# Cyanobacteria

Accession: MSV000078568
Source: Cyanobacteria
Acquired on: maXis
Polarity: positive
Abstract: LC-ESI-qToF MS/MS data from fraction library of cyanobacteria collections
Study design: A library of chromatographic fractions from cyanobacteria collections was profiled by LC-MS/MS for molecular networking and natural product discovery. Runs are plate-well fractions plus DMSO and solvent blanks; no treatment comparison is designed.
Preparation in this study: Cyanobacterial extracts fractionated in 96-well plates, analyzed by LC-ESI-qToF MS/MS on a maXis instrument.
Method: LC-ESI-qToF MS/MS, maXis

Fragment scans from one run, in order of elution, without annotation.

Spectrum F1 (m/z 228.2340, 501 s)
109.0984 <74>, 114.8967 <94>, 128.9495 <69>, 137.9333 <104>, 143.9560 <76>, 170.1974 <74>, 174.1119 <84>, 203.1403 <103>, 208.1687 <61>, 210.2175 <55>, 218.1379 <58>, 219.0619 <68>, 228.2319 <999>

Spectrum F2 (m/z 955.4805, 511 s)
370.2505 <138>, 372.2482 <42>, 373.2513 <43>, 406.2259 <414>, 407.2298 <114>, 408.2235 <258>, 409.2263 <81>, 410.2206 <52>, 452.2512 <191>, 453.2560 <71>, 454.2481 <70>, 488.2300 <999>, 489.2302 <253>, 490.2264 <782>, 491.2307 <182>, 492.2219 <125>, 493.2289 <42>

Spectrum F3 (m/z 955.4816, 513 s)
370.2500 <121>, 406.2265 <464>, 407.2303 <99>, 408.2237 <283>, 409.2245 <70>, 410.2176 <52>, 452.2515 <125>, 453.2591 <40>, 454.2527 <44>, 488.2296 <999>, 489.2323 <216>, 490.2271 <677>, 491.2302 <136>, 492.2221 <110>

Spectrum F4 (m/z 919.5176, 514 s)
251.1005 <354>, 320.1628 <319>, 367.1831 <319>, 370.2701 <404>, 372.2662 <411>, 406.2337 <496>, 408.2426 <347>, 454.2680 <999>, 455.2758 <418>, 456.2608 <333>, 488.2265 <453>, 490.2197 <978>, 508.8097 <326>, 554.2548 <453>, 565.9695 <369>, 789.9885 <446>, 793.7233 <319>, 797.2711 <326>, 827.1629 <354>, 849.0812 <347>, 880.0500 <439>, 889.4275 <411>

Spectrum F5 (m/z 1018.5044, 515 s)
159.0294 <46>, 190.0996 <48>, 200.9469 <46>, 246.9640 <51>, 330.2772 <61>, 370.2365 <53>, 406.2225 <80>, 488.2273 <49>, 490.2214 <95>, 552.7002 <51>, 553.2549 <999>, 553.3404 <61>, 554.2612 <558>, 555.2647 <232>, 558.3295 <50>, 680.2067 <59>, 699.1381 <59>, 729.7042 <49>, 812.8915 <54>, 861.7831 <49>, 925.4109 <48>, 968.7433 <50>

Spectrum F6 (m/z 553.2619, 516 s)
123.0406 <500>, 178.9856 <500>, 179.1108 <486>, 227.0337 <722>, 297.3436 <569>, 315.2918 <583>, 335.1674 <569>, 357.3115 <569>, 402.1973 <999>, 406.2203 <527>, 419.1787 <597>, 419.3004 <500>, 431.7733 <500>, 432.4809 <500>, 470.8286 <513>, 478.3427 <513>, 514.2349 <569>, 519.3331 <735>, 526.9857 <527>, 550.0269 <846>, 550.3240 <555>, 551.6339 <583>

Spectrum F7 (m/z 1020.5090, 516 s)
158.9616 <50>, 226.9456 <51>, 397.1964 <53>, 404.1844 <52>, 427.2072 <46>, 488.2298 <57>, 494.5609 <151>, 503.4991 <50>, 553.2543 <999>, 554.2571 <343>, 557.2671 <58>, 566.8931 <53>, 635.7200 <45>, 682.2638 <47>, 727.5981 <47>, 767.1078 <47>, 782.4480 <48>, 843.4996 <56>, 914.6829 <50>, 920.7546 <48>, 939.0168 <48>, 952.3414 <47>

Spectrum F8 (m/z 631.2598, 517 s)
168.1830 <382>, 301.1479 <391>, 304.8862 <382>, 318.2353 <400>, 362.9216 <652>, 390.8591 <443>, 395.3894 <391>, 428.8788 <408>, 431.9219 <382>, 471.2689 <513>, 511.2507 <374>, 523.2180 <374>, 531.0641 <391>, 537.2205 <999>, 538.2182 <443>, 555.3420 <408>, 573.2463 <539>, 581.2152 <626>, 587.2543 <382>, 588.2622 <469>, 628.4539 <443>, 628.9062 <982>

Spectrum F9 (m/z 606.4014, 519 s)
239.1510 <112>, 292.9055 <122>, 477.2246 <117>, 486.2431 <130>, 494.2719 <197>, 501.7187 <145>, 503.2502 <127>, 515.2441 <182>, 531.2345 <781>, 532.2383 <195>, 549.2516 <236>, 550.2575 <327>, 551.2496 <138>, 559.2349 <999>, 560.2347 <210>, 561.1642 <130>, 562.4332 <122>, 577.2443 <337>, 591.2590 <836>, 592.2640 <189>, 593.2767 <132>, 603.3933 <330>

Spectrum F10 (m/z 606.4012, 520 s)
158.9593 <218>, 226.9619 <226>, 323.2582 <218>, 338.7299 <258>, 476.2146 <226>, 486.2107 <280>, 503.2359 <271>, 517.2040 <195>, 531.2264 <701>, 549.2513 <249>, 550.2534 <928>, 551.2580 <369>, 553.1828 <195>, 559.2337 <315>, 560.2322 <209>, 564.8389 <195>, 591.2562 <999>, 592.2598 <559>, 603.4088 <280>, 603.4474 <195>, 604.4103 <519>, 606.3986 <355>

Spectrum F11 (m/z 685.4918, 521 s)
156.1114 <45>, 194.9324 <50>, 226.9511 <44>, 438.1578 <46>, 446.4036 <46>, 453.1064 <47>, 473.2634 <44>, 486.8602 <50>, 488.2402 <52>, 512.8541 <50>, 549.1407 <44>, 597.2872 <59>, 597.3359 <67>, 600.1721 <52>, 605.7957 <60>, 614.3946 <44>, 625.9176 <53>, 628.2751 <53>, 667.1963 <68>, 682.4025 <51>, 683.3372 <65>, 685.4848 <999>

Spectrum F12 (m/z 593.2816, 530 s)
140.9533 <37>, 207.1446 <35>, 226.9467 <35>, 320.8790 <36>, 376.2042 <37>, 406.8778 <45>, 414.8820 <37>, 450.2129 <35>, 460.2202 <90>, 461.2263 <100>, 464.7202 <37>, 516.2398 <36>, 520.2634 <37>, 527.1182 <36>, 533.2581 <71>, 534.2570 <78>, 549.2897 <48>, 562.8675 <57>, 565.2814 <42>, 590.4061 <57>, 591.3662 <36>, 593.2752 <999>

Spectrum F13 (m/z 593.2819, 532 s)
228.0937 <13>, 279.2089 <12>, 287.2477 <13>, 353.2933 <12>, 429.2207 <14>, 431.1815 <18>, 432.2055 <13>, 433.2384 <13>, 446.2176 <13>, 447.2174 <33>, 459.2184 <13>, 460.2227 <52>, 461.2320 <18>, 489.2705 <13>, 492.2451 <22>, 505.2137 <23>, 506.2267 <13>, 533.2545 <105>, 534.2536 <40>, 535.2631 <22>, 564.2316 <21>, 593.2739 <999>

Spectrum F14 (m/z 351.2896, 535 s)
122.0623 <63>, 122.9700 <54>, 142.1705 <69>, 151.1504 <48>, 241.2207 <69>, 248.2386 <51>, 288.9286 <81>, 290.6989 <51>, 301.1688 <55>, 308.9136 <54>, 317.0649 <63>, 320.9183 <49>, 331.2967 <161>, 333.2766 <66>, 340.3726 <53>, 341.3133 <53>, 348.2611 <51>, 348.2871 <71>, 349.1234 <56>, 349.2102 <86>, 349.2739 <121>, 351.2865 <999>

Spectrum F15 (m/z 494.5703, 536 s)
144.9701 <75>, 158.9615 <72>, 204.9646 <56>, 226.9499 <58>, 238.9385 <75>, 258.1571 <80>, 288.9176 <125>, 289.9052 <58>, 318.8716 <64>, 340.2218 <78>, 372.2498 <62>, 373.2455 <62>, 380.3226 <62>, 400.2126 <78>, 415.2751 <75>, 418.6850 <67>, 458.4469 <85>, 478.3423 <64>, 491.2346 <66>, 491.3368 <69>, 494.5645 <999>

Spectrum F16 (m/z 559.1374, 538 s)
171.0238 <52>, 220.9361 <46>, 226.9495 <53>, 240.9053 <52>, 264.1523 <48>, 288.9214 <71>, 301.2134 <43>, 316.0801 <54>, 326.9539 <54>, 356.0819 <49>, 431.3553 <43>, 463.7677 <44>, 482.1979 <46>, 513.8002 <44>, 522.1667 <46>, 536.5038 <57>, 539.3982 <50>, 559.1332 <999>

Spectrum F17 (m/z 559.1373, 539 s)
209.0079 <83>, 213.1138 <73>, 223.0626 <81>, 225.0557 <87>, 229.1227 <73>, 288.0479 <81>, 292.2635 <126>, 301.2107 <999>, 302.2126 <187>, 303.2303 <100>, 306.2224 <90>, 337.1599 <77>, 338.3048 <94>, 342.2421 <136>, 357.0632 <73>, 371.1058 <83>, 372.0926 <79>, 402.1902 <81>, 448.3356 <90>, 466.4252 <79>, 512.2050 <90>, 556.3466 <81>

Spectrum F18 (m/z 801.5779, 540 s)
107.0788 <15>, 226.9591 <14>, 230.0456 <15>, 291.1606 <17>, 301.2077 <15>, 451.2144 <15>, 469.2708 <13>, 478.3775 <13>, 523.4006 <14>, 533.2914 <13>, 559.4399 <15>, 637.2014 <15>, 719.3138 <14>, 719.4873 <12>, 723.4113 <13>, 731.3826 <13>, 759.2452 <14>, 765.7745 <18>, 797.4888 <12>, 799.3856 <12>, 799.5095 <17>, 801.5696 <999>

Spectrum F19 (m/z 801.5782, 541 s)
146.9734 <10>, 184.0672 <9>, 226.9498 <9>, 268.9619 <8>, 301.2276 <8>, 354.2257 <9>, 382.2507 <10>, 401.1612 <9>, 403.3127 <9>, 420.3127 <10>, 438.2868 <12>, 460.2902 <10>, 469.2796 <9>, 488.2180 <8>, 492.3430 <9>, 704.0358 <10>, 773.9865 <9>, 775.4989 <9>, 797.5005 <18>, 798.6094 <10>, 799.1960 <10>, 801.5700 <999>

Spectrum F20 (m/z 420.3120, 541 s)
295.1936 <71>, 313.2048 <44>, 331.2143 <70>, 338.3043 <999>, 339.3078 <177>, 340.3119 <75>, 420.3086 <857>

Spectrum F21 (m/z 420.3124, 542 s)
144.1008 <24>, 295.1961 <28>, 313.1997 <55>, 331.2113 <61>, 338.3056 <587>, 339.3058 <124>, 339.3552 <24>, 340.3057 <44>, 354.2328 <35>, 420.3074 <999>

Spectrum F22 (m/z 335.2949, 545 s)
137.0837 <51>, 157.1026 <43>, 200.8567 <52>, 206.0775 <56>, 218.0025 <53>, 221.2175 <57>, 227.0637 <46>, 235.1267 <44>, 263.1766 <44>, 278.1027 <61>, 281.1147 <46>, 297.1068 <63>, 300.8718 <49>, 302.8879 <46>, 313.1292 <51>, 314.2078 <48>, 314.3842 <51>, 315.2706 <58>, 329.1244 <50>, 331.2189 <61>, 333.2810 <91>, 335.2914 <999>

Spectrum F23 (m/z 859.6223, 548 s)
226.9509 <65>, 269.1285 <26>, 294.9564 <26>, 354.0310 <32>, 360.2182 <25>, 476.0559 <25>, 504.3080 <24>, 516.1497 <24>, 530.5695 <24>, 549.3459 <24>, 553.2505 <29>, 717.8656 <35>, 737.4780 <26>, 759.6899 <35>, 776.9464 <26>, 777.8843 <30>, 784.9055 <25>, 805.4242 <25>, 807.8492 <26>, 857.0457 <24>, 857.7275 <29>, 859.6104 <999>

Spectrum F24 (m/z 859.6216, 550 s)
226.9466 <67>, 243.9395 <47>, 302.1784 <46>, 307.1497 <56>, 398.9003 <44>, 405.8310 <52>, 430.9221 <52>, 437.1793 <56>, 479.2445 <53>, 489.2567 <57>, 489.8556 <57>, 583.1874 <46>, 583.8654 <48>, 587.1451 <46>, 740.2048 <46>, 772.0999 <52>, 776.3642 <48>, 777.3793 <52>, 793.8641 <49>, 842.8645 <52>, 853.1580 <44>, 859.6119 <999>

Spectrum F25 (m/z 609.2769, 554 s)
158.9615 <38>, 185.1352 <38>, 200.9487 <56>, 226.9521 <58>, 236.0583 <37>, 275.0441 <43>, 336.8455 <39>, 336.9258 <60>, 354.3490 <38>, 434.2069 <44>, 474.2549 <39>, 477.2228 <52>, 486.8289 <40>, 515.2347 <44>, 533.2499 <57>, 534.2480 <62>, 535.2663 <72>, 536.2770 <76>, 550.2578 <135>, 551.2635 <43>, 607.2913 <907>, 609.2704 <999>

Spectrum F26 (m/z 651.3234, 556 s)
132.9923 <60>, 200.9610 <57>, 226.9488 <111>, 229.0082 <49>, 262.8957 <47>, 330.8887 <46>, 358.2752 <44>, 366.9161 <47>, 424.3324 <44>, 447.9008 <60>, 487.2581 <46>, 541.0826 <45>, 561.2847 <194>, 562.2933 <111>, 563.3134 <46>, 567.1584 <53>, 589.2804 <262>, 590.2864 <208>, 591.2919 <84>, 596.3775 <45>, 601.2764 <69>, 651.3176 <999>

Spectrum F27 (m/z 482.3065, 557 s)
151.0012 <81>, 182.0475 <77>, 203.1736 <73>, 230.9279 <70>, 364.3196 <999>, 365.3225 <215>, 366.3272 <81>, 374.3036 <72>, 378.4235 <87>, 382.3091 <73>, 390.8635 <70>, 396.3482 <81>, 401.2966 <72>, 414.9633 <70>, 439.1283 <162>, 441.1165 <155>, 441.3046 <100>, 442.1304 <130>, 446.3221 <516>, 447.3270 <116>, 480.5078 <259>, 482.2999 <187>

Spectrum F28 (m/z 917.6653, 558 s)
226.9487 <186>, 242.9225 <150>, 254.9662 <170>, 260.0862 <134>, 275.1467 <137>, 293.1270 <134>, 388.2472 <131>, 419.0928 <140>, 447.9397 <202>, 522.1857 <140>, 574.8253 <124>, 576.4728 <124>, 645.2908 <134>, 751.4997 <131>, 753.5198 <144>, 784.9445 <121>, 789.9932 <166>, 809.9832 <121>, 857.9315 <144>, 864.9121 <121>, 880.9598 <131>, 917.6527 <999>

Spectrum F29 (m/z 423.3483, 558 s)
159.9721 <112>, 218.9273 <90>, 220.9297 <80>, 288.9244 <79>, 295.1957 <77>, 308.8717 <88>, 332.3205 <86>, 421.2712 <75>, 423.3437 <999>

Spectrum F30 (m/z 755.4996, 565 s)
157.1250 <42>, 201.0378 <61>, 226.9519 <107>, 301.0777 <54>, 371.1678 <38>, 373.1084 <92>, 413.2187 <69>, 457.2121 <39>, 461.3516 <54>, 469.2733 <131>, 508.3741 <45>, 527.2838 <67>, 541.2971 <171>, 542.3026 <47>, 597.3543 <45>, 611.3686 <40>, 640.4183 <51>, 669.4058 <48>, 737.4824 <57>, 751.4957 <40>, 752.4979 <89>, 755.4907 <999>

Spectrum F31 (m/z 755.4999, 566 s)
145.0997 <33>, 175.9577 <36>, 226.9490 <88>, 227.0547 <37>, 373.1070 <36>, 413.2046 <41>, 441.2083 <32>, 461.3633 <33>, 463.3593 <39>, 469.2693 <66>, 485.2346 <38>, 541.2986 <124>, 543.2991 <43>, 555.3171 <47>, 583.3371 <57>, 597.3555 <76>, 598.3511 <34>, 731.4741 <37>, 737.4770 <43>, 752.4918 <63>, 753.4910 <34>, 755.4897 <999>

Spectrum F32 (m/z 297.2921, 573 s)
158.9590 <69>, 177.1266 <74>, 184.8782 <163>, 219.8845 <86>, 228.2379 <108>, 231.8725 <67>, 237.1362 <89>, 240.8654 <60>, 256.2617 <999>, 256.3102 <60>, 257.2666 <208>, 258.2665 <76>, 283.1272 <72>, 295.1478 <74>

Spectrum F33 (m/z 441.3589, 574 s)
125.0579 <61>, 133.1026 <109>, 143.9894 <81>, 154.0838 <69>, 158.9705 <61>, 174.0961 <82>, 194.9323 <73>, 201.0966 <68>, 226.9468 <153>, 278.9099 <84>, 305.9126 <63>, 310.8372 <69>, 371.1622 <129>, 372.1848 <84>, 373.8228 <68>, 374.8428 <64>, 381.2979 <69>, 384.7921 <64>, 392.7939 <68>, 408.2562 <84>, 437.1791 <81>, 441.3525 <999>

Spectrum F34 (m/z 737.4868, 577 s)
134.9994 <60>, 145.0447 <56>, 212.0809 <82>, 226.9523 <95>, 245.2313 <46>, 254.9409 <57>, 285.2394 <57>, 314.2857 <62>, 393.8283 <55>, 470.2708 <76>, 494.5804 <49>, 509.2668 <129>, 510.2767 <114>, 570.8479 <58>, 597.5890 <56>, 598.8547 <88>, 634.4465 <55>, 646.8138 <54>, 659.8831 <56>, 708.4633 <52>, 723.4706 <51>, 737.4787 <999>

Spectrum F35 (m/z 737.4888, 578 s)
145.1046 <56>, 185.0434 <41>, 226.9501 <135>, 251.1966 <43>, 266.9161 <45>, 291.1961 <87>, 353.1029 <39>, 356.8303 <47>, 362.9460 <41>, 422.1176 <42>, 456.8892 <40>, 469.2790 <82>, 470.2863 <52>, 509.2717 <78>, 613.2894 <49>, 660.7679 <55>, 668.1403 <48>, 680.7990 <52>, 702.8799 <43>, 708.4526 <48>, 734.6412 <43>, 737.4808 <999>

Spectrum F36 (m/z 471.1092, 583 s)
116.0495 <68>, 128.1409 <66>, 158.9618 <52>, 172.1150 <192>, 200.9499 <35>, 204.0852 <32>, 266.9876 <43>, 271.1175 <38>, 286.0320 <41>, 288.0414 <36>, 334.8217 <36>, 402.8295 <35>, 407.1593 <36>, 427.5244 <35>, 429.2670 <35>, 438.2746 <34>, 460.7646 <39>, 467.5267 <36>, 468.2844 <65>, 468.5428 <50>, 469.3544 <60>, 471.1043 <999>

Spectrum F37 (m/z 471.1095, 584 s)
94.0233 <18>, 116.0513 <54>, 118.0456 <17>, 128.1425 <39>, 172.1134 <210>, 173.1155 <25>, 174.1115 <29>, 213.0269 <16>, 250.9589 <15>, 263.7520 <17>, 267.9838 <17>, 268.0250 <20>, 286.0340 <39>, 287.0439 <37>, 288.0315 <36>, 292.8820 <22>, 395.1527 <23>, 404.2090 <20>, 434.2091 <17>, 434.3087 <23>, 460.3419 <16>, 471.1054 <999>

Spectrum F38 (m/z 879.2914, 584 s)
116.0495 <79>, 172.1163 <142>, 174.1094 <59>, 226.9539 <108>, 238.9112 <63>, 268.0197 <111>, 332.8253 <66>, 341.2420 <97>, 342.2336 <62>, 352.9162 <66>, 386.1992 <76>, 396.1623 <79>, 430.9802 <76>, 471.1056 <917>, 472.1057 <349>, 473.1047 <999>, 474.0969 <160>, 475.0909 <151>, 497.1557 <62>, 521.7087 <69>, 543.1456 <66>, 725.1583 <94>

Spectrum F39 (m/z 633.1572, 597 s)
158.9626 <377>, 159.9645 <224>, 220.9600 <201>, 226.9501 <586>, 279.2257 <173>, 285.2311 <177>, 305.1749 <197>, 319.1878 <197>, 321.1750 <224>, 362.9332 <543>, 386.8992 <173>, 407.2148 <216>, 430.9112 <629>, 434.2003 <201>, 476.2448 <193>, 502.2271 <201>, 513.0882 <271>, 549.2825 <248>, 559.2682 <999>, 560.2682 <256>, 587.2639 <346>, 619.2870 <370>

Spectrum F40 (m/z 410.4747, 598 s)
100.9991 <96>, 172.1162 <90>, 230.9277 <84>, 301.1409 <92>, 301.1720 <77>, 324.3105 <75>, 329.2413 <112>, 341.2210 <102>, 345.2255 <84>, 371.0794 <71>, 371.1587 <80>, 372.0116 <98>, 404.2481 <102>, 408.3110 <82>, 408.4528 <104>, 410.4689 <999>

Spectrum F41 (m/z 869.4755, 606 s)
226.9496 <237>, 270.9844 <129>, 286.9738 <121>, 301.2206 <114>, 457.1094 <206>, 459.0463 <166>, 499.1589 <208>, 499.2253 <133>, 541.3282 <112>, 583.2489 <248>, 596.2229 <112>, 624.4443 <119>, 655.2727 <448>, 656.2787 <154>, 711.3383 <171>, 725.3457 <235>, 795.3941 <360>, 796.3969 <269>, 797.3933 <117>, 851.4572 <162>, 867.5069 <135>, 869.4633 <999>

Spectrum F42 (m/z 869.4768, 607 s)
158.9608 <88>, 226.9509 <152>, 270.9837 <104>, 362.9188 <41>, 401.0482 <66>, 430.9202 <103>, 498.8870 <49>, 499.1536 <44>, 500.1662 <51>, 500.8274 <41>, 583.2522 <172>, 586.2093 <42>, 613.2216 <56>, 655.2769 <135>, 656.2830 <63>, 697.3320 <45>, 711.3344 <54>, 795.3821 <146>, 796.3925 <74>, 851.4571 <71>, 866.6307 <46>, 869.4643 <999>

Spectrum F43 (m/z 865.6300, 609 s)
181.9590 <253>, 286.9741 <266>, 299.0732 <280>, 301.2152 <355>, 331.1968 <275>, 401.0436 <404>, 499.1562 <306>, 527.2674 <271>, 583.2554 <693>, 595.2058 <293>, 655.2690 <613>, 669.3041 <284>, 745.2982 <262>, 753.3868 <471>, 783.3618 <253>, 795.3909 <999>, 795.5304 <591>, 796.3889 <417>, 796.5234 <266>, 819.5072 <253>, 820.6962 <258>, 865.6216 <919>

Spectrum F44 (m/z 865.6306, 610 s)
158.9592 <278>, 181.9777 <227>, 226.9488 <552>, 242.9841 <472>, 286.9782 <227>, 301.2111 <249>, 362.9166 <209>, 387.0348 <213>, 456.8330 <245>, 515.1146 <224>, 539.1553 <231>, 583.2546 <440>, 584.2475 <299>, 613.2366 <238>, 655.2699 <743>, 656.2702 <328>, 711.3292 <317>, 712.3221 <220>, 795.3956 <978>, 851.4643 <314>, 853.4659 <216>, 865.6199 <999>

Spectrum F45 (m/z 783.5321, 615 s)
97.0657 <242>, 158.9632 <330>, 226.9568 <669>, 301.0868 <311>, 316.1121 <279>, 325.2717 <256>, 399.1995 <256>, 413.2094 <507>, 419.2187 <242>, 569.3270 <999>, 611.3830 <307>, 621.3127 <283>, 625.3946 <474>, 643.2843 <279>, 644.2865 <590>, 645.2867 <348>, 654.4331 <246>, 667.4373 <256>, 779.5278 <386>, 779.5836 <283>, 780.5253 <270>, 781.5521 <400>

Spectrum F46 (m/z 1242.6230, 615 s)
620.2916 <44>, 621.3055 <999>, 622.3098 <555>, 623.3126 <135>, 624.3096 <45>

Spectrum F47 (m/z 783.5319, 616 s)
149.1382 <82>, 203.0484 <92>, 226.9540 <108>, 315.1053 <94>, 319.2632 <80>, 373.1021 <87>, 387.1194 <89>, 393.2907 <95>, 413.2138 <157>, 414.2152 <109>, 485.2324 <146>, 497.3050 <178>, 569.3294 <334>, 570.3297 <162>, 583.3448 <109>, 625.3888 <117>, 643.2841 <122>, 709.4437 <106>, 765.5283 <94>, 766.5195 <84>, 779.5726 <80>, 783.5228 <999>

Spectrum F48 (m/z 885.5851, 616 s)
226.9529 <82>, 261.1460 <77>, 297.1956 <89>, 301.1442 <80>, 308.8851 <75>, 410.4670 <104>, 412.3003 <75>, 413.2646 <171>, 494.5603 <257>, 495.2952 <999>, 495.5639 <159>, 496.2988 <414>, 512.2582 <98>, 531.2426 <95>, 643.2913 <100>, 660.7920 <77>, 670.4611 <77>, 783.5272 <87>, 795.6016 <80>, 805.5186 <78>, 806.5187 <86>, 881.5810 <115>

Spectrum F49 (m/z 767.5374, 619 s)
158.9627 <398>, 226.9492 <999>, 227.9490 <257>, 230.7613 <262>, 243.0755 <213>, 248.1474 <218>, 294.9354 <202>, 338.9710 <202>, 362.9314 <229>, 430.9141 <371>, 497.3021 <524>, 498.3042 <207>, 498.9035 <366>, 511.2838 <737>, 530.8805 <218>, 560.8901 <213>, 566.9020 <306>, 662.8712 <257>, 724.3851 <224>, 732.6473 <213>, 764.2542 <240>, 765.4909 <284>

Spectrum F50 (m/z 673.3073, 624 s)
144.0588 <50>, 200.9514 <56>, 226.9524 <75>, 400.2450 <67>, 400.9541 <57>, 404.9734 <51>, 510.1949 <99>, 523.2123 <53>, 527.2014 <104>, 528.5635 <61>, 540.2177 <68>, 541.2104 <68>, 542.2239 <190>, 600.2603 <54>, 608.1102 <53>, 612.2745 <54>, 624.7830 <60>, 642.2819 <163>, 642.4182 <53>, 643.2850 <242>, 644.2736 <98>, 673.2973 <999>

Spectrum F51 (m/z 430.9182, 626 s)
158.9634 <331>, 159.9672 <40>, 170.2132 <57>, 226.9513 <999>, 226.9922 <55>, 227.9568 <70>, 256.0482 <46>, 294.9412 <125>, 295.9386 <44>, 320.8582 <92>, 350.9784 <48>, 362.9270 <46>, 367.3210 <44>, 387.2992 <43>, 388.8754 <41>, 395.7545 <50>, 397.2405 <41>, 397.7526 <45>, 428.2237 <50>, 429.3216 <51>

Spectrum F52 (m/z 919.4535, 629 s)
226.9503 <999>, 252.8891 <398>, 303.1932 <342>, 311.0832 <370>, 394.2473 <453>, 420.1206 <342>, 429.0693 <342>, 442.8785 <426>, 453.9545 <370>, 476.9035 <481>, 644.3008 <342>, 702.8646 <509>, 756.7365 <370>, 779.5345 <379>, 786.8144 <379>, 790.0043 <398>, 791.8862 <389>, 802.8061 <351>, 832.1860 <444>, 851.4531 <749>, 852.4512 <601>, 877.2901 <500>

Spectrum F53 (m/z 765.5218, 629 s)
226.9511 <129>, 239.2249 <84>, 252.8825 <120>, 291.2013 <82>, 362.9469 <82>, 404.9172 <82>, 481.2813 <86>, 488.3500 <80>, 490.8647 <86>, 497.2993 <189>, 498.3155 <135>, 502.4146 <82>, 509.2697 <196>, 510.2742 <80>, 514.7217 <103>, 566.8412 <86>, 569.2842 <80>, 603.4514 <88>, 634.8814 <116>, 762.5021 <180>, 763.5217 <178>, 765.5105 <999>

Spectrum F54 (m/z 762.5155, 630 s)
106.9985 <283>, 127.0422 <318>, 158.9617 <583>, 195.0051 <260>, 226.9514 <479>, 252.2057 <237>, 313.2772 <277>, 347.2072 <254>, 352.9009 <254>, 362.9234 <231>, 488.8648 <347>, 497.3000 <612>, 509.2744 <999>, 510.2847 <335>, 511.2883 <289>, 518.2363 <283>, 554.8830 <300>, 579.5352 <266>, 595.8627 <254>, 604.4688 <260>, 759.5416 <283>, 762.5162 <364>

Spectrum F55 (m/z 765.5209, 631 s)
158.9617 <605>, 159.9644 <302>, 195.0114 <302>, 226.9491 <999>, 243.0759 <276>, 275.2094 <256>, 289.9007 <283>, 291.1929 <407>, 358.9272 <289>, 362.9314 <256>, 469.2794 <269>, 497.3108 <322>, 498.3102 <276>, 498.9062 <506>, 509.2765 <440>, 511.2594 <342>, 566.8505 <276>, 579.3194 <289>, 604.4685 <289>, 634.8768 <342>, 761.6161 <302>, 763.5118 <362>

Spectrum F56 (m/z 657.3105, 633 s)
204.1703 <65>, 226.9495 <65>, 243.9454 <60>, 252.8818 <65>, 295.2774 <90>, 312.8754 <71>, 319.2231 <62>, 359.1344 <59>, 414.7691 <63>, 420.7849 <94>, 486.3151 <71>, 495.5672 <89>, 496.4049 <62>, 539.1349 <62>, 539.2373 <100>, 592.2529 <90>, 611.7959 <60>, 637.4420 <60>, 638.9352 <73>, 653.1962 <63>, 655.7014 <81>, 657.3013 <999>

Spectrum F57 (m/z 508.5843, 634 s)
226.9465 <66>, 293.2460 <66>, 306.8919 <180>, 308.9012 <62>, 355.2299 <84>, 362.9261 <75>, 401.7829 <69>, 415.8065 <123>, 441.2915 <66>, 455.1926 <73>, 472.7607 <77>, 491.3172 <89>, 491.4508 <62>, 502.8959 <91>, 508.5813 <999>

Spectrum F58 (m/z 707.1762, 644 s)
148.9197 <58>, 158.9644 <223>, 200.9583 <82>, 226.9485 <204>, 233.0682 <64>, 242.9208 <55>, 252.8856 <60>, 310.8687 <62>, 363.9333 <49>, 365.1380 <53>, 373.0992 <58>, 430.7360 <51>, 430.9206 <148>, 432.9145 <49>, 499.8954 <78>, 500.9019 <95>, 534.4732 <97>, 570.3436 <51>, 595.6926 <51>, 704.8259 <51>, 705.4738 <115>, 707.1667 <999>

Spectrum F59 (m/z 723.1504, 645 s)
187.2373 <83>, 226.9466 <214>, 263.1217 <76>, 294.9426 <94>, 333.2463 <74>, 362.9262 <72>, 381.9238 <76>, 430.9135 <92>, 434.8766 <88>, 447.9017 <108>, 515.7607 <87>, 634.7820 <74>, 649.3062 <76>, 673.4907 <76>, 719.3347 <78>, 719.8082 <113>, 720.4781 <154>, 720.8267 <85>, 721.3036 <88>, 721.4717 <163>, 721.6005 <81>, 723.1434 <999>

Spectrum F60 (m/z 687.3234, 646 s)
158.9635 <47>, 226.9514 <51>, 227.9536 <27>, 230.9342 <34>, 430.9198 <31>, 499.2704 <20>, 509.1969 <33>, 510.1974 <24>, 512.5088 <19>, 527.2025 <31>, 528.2108 <36>, 529.2155 <20>, 541.2172 <40>, 542.2302 <62>, 543.2375 <34>, 641.2695 <53>, 642.2871 <90>, 643.2881 <77>, 644.2950 <43>, 684.6504 <22>, 685.6922 <22>, 687.3149 <999>

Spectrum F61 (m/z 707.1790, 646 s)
158.9610 <962>, 171.0581 <481>, 198.0937 <398>, 226.9503 <999>, 290.2821 <361>, 294.9601 <379>, 318.8718 <361>, 325.8364 <352>, 362.9201 <361>, 375.8998 <407>, 431.9063 <352>, 432.9161 <703>, 433.9147 <352>, 460.8118 <398>, 492.5555 <361>, 496.0691 <425>, 512.1741 <444>, 570.3348 <435>, 594.8289 <712>, 704.8005 <398>, 705.4750 <878>, 705.6217 <370>

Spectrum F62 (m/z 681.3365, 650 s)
226.9497 <102>, 362.9257 <17>, 379.9037 <22>, 430.9144 <15>, 439.4915 <16>, 442.8527 <19>, 502.2282 <15>, 503.2422 <68>, 504.2423 <61>, 505.2421 <17>, 549.2831 <72>, 550.2825 <25>, 575.2625 <17>, 593.2764 <231>, 594.2764 <56>, 608.2941 <22>, 621.3086 <23>, 622.3008 <15>, 635.2818 <107>, 636.2924 <16>, 677.7740 <16>, 681.3273 <999>

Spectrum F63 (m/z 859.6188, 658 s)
218.9145 <70>, 226.9495 <228>, 227.9516 <70>, 243.9394 <67>, 301.2034 <70>, 315.1682 <69>, 320.8651 <101>, 362.9257 <158>, 430.9219 <67>, 438.4991 <397>, 439.5056 <256>, 441.2983 <999>, 442.2984 <324>, 447.9059 <69>, 456.8421 <77>, 660.8009 <122>, 670.8436 <84>, 720.6463 <70>, 721.7902 <108>, 759.6018 <72>, 759.8706 <76>, 813.8451 <76>
